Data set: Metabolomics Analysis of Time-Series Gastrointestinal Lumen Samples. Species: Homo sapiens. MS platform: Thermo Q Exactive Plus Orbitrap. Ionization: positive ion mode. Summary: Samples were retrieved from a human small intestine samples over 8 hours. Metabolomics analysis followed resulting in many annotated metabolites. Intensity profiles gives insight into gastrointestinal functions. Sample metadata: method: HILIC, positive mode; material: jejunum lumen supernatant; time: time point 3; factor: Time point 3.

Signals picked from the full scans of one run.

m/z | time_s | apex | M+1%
605.4005 | 382 | 3.4e5 | -
783.4921 | 382 | 3.2e5 | 38
490.2085 | 382 | 3.0e5 | -
433.2457 | 383 | 1.6e6 | 32
338.3427 | 383 | 3.3e5 | -
228.1967 | 383 | 2.9e5 | -
449.3378 | 383 | 1.6e6 | 28
450.3224 | 383 | 9.2e5 | 29
214.0354 | 383 | 5.3e5 | -
780.4310 | 383 | 3.6e5 | 60
500.2877 | 383 | 2.7e5 | 18
530.2796 | 384 | 1.1e6 | 29
423.7485 | 384 | 6.6e5 | 58
544.3719 | 384 | 5.7e5 | 29
214.1495 | 384 | 5.4e5 | -
412.2104 | 384 | 3.8e5 | -
454.2936 | 384 | 2.7e5 | 36
481.3284 | 384 | 1.0e6 | 36
509.3600 | 384 | 6.2e5 | -
446.2911 | 384 | 6.1e5 | 33
389.2196 | 384 | 3.8e5 | -
410.2701 | 384 | 2.4e5 | -
394.2346 | 385 | 3.6e5 | -
122.0967 | 386 | 1.9e6 | -
137.0462 | 386 | 1.5e6 | -
269.0888 | 386 | 7.2e5 | 15
170.0928 | 386 | 4.1e5 | -
459.2533 | 386 | 3.9e5 | -
449.2774 | 386 | 2.7e5 | -
362.2084 | 386 | 2.6e5 | -
111.0919 | 386 | 1.0e6 | -
519.3112 | 386 | 4.8e5 | 48
83.0606 | 387 | 1.5e6 | -
342.2397 | 387 | 5.2e5 | 22
521.0938 | 387 | 3.8e5 | 30
61.0400 | 387 | 2.6e5 | -
524.2549 | 387 | 1.5e6 | 26
728.4533 | 387 | 9.6e5 | 43
759.2889 | 387 | 6.5e5 | -
387.2611 | 388 | 8.0e5 | 27
482.2948 | 388 | 6.4e5 | 26
214.1475 | 388 | 6.1e5 | -
495.3804 | 388 | 4.6e5 | 34
516.3002 | 388 | 4.1e5 | -
115.1232 | 388 | 3.7e5 | -
500.3052 | 388 | 3.4e5 | 31
597.2889 | 388 | 2.6e6 | 35
464.2841 | 388 | 1.1e6 | 28
517.3317 | 388 | 2.3e5 | -
60.0447 | 388 | 7.3e5 | -
180.1600 | 388 | 2.3e5 | -
623.3238 | 389 | 1.8e6 | 35
144.9825 | 389 | 1.3e6 | -
111.0919 | 389 | 1.2e6 | -
113.1076 | 389 | 7.5e5 | -
509.3602 | 389 | 6.1e5 | -
760.2925 | 389 | 3.3e5 | 42
526.3155 | 389 | 3.1e5 | 22
141.0007 | 389 | 2.6e6 | -
102.1280 | 389 | 7.8e5 | -
88.1123 | 389 | 6.3e5 | -
645.3055 | 389 | 5.0e5 | 28
570.3222 | 389 | 3.3e5 | -
481.3284 | 389 | 3.1e5 | 27
539.2876 | 389 | 3.0e5 | 37
531.3108 | 389 | 2.4e5 | 37
218.1392 | 390 | 1.8e6 | 14
464.3019 | 390 | 3.5e5 | 23
151.0969 | 390 | 2.5e5 | -
297.1276 | 391 | 2.0e6 | 18
372.1903 | 391 | 3.3e5 | -
408.2617 | 391 | 3.0e5 | 20
395.2663 | 391 | 2.5e5 | -
350.2084 | 392 | 2.2e6 | 19
77.0388 | 392 | 1.7e6 | 10
401.2769 | 392 | 7.8e5 | 19
550.3250 | 392 | 5.6e5 | 30
214.1502 | 392 | 4.3e5 | -
502.3247 | 392 | 1.5e6 | 27
464.1926 | 392 | 6.8e5 | 25
621.3622 | 393 | 6.1e5 | 34
643.3441 | 393 | 2.8e5 | 35
526.3152 | 393 | 2.7e6 | 27
336.1385 | 393 | 2.3e6 | 18
212.0926 | 393 | 3.7e5 | -
548.2973 | 393 | 3.0e5 | -
83.0606 | 394 | 1.4e6 | -
524.3005 | 394 | 7.7e5 | 23
328.2240 | 394 | 5.7e5 | -
342.2397 | 394 | 5.4e5 | 23
343.2640 | 394 | 5.3e5 | 24
458.2915 | 394 | 2.4e5 | -
118.0654 | 395 | 2.7e6 | -
146.9807 | 395 | 6.1e5 | -
437.2042 | 395 | 2.8e5 | -
459.1862 | 395 | 2.3e5 | -
769.4760 | 395 | 2.3e5 | 47
113.1077 | 395 | 8.8e5 | -
135.1019 | 395 | 4.8e5 | -
589.2999 | 396 | 4.2e5 | 35
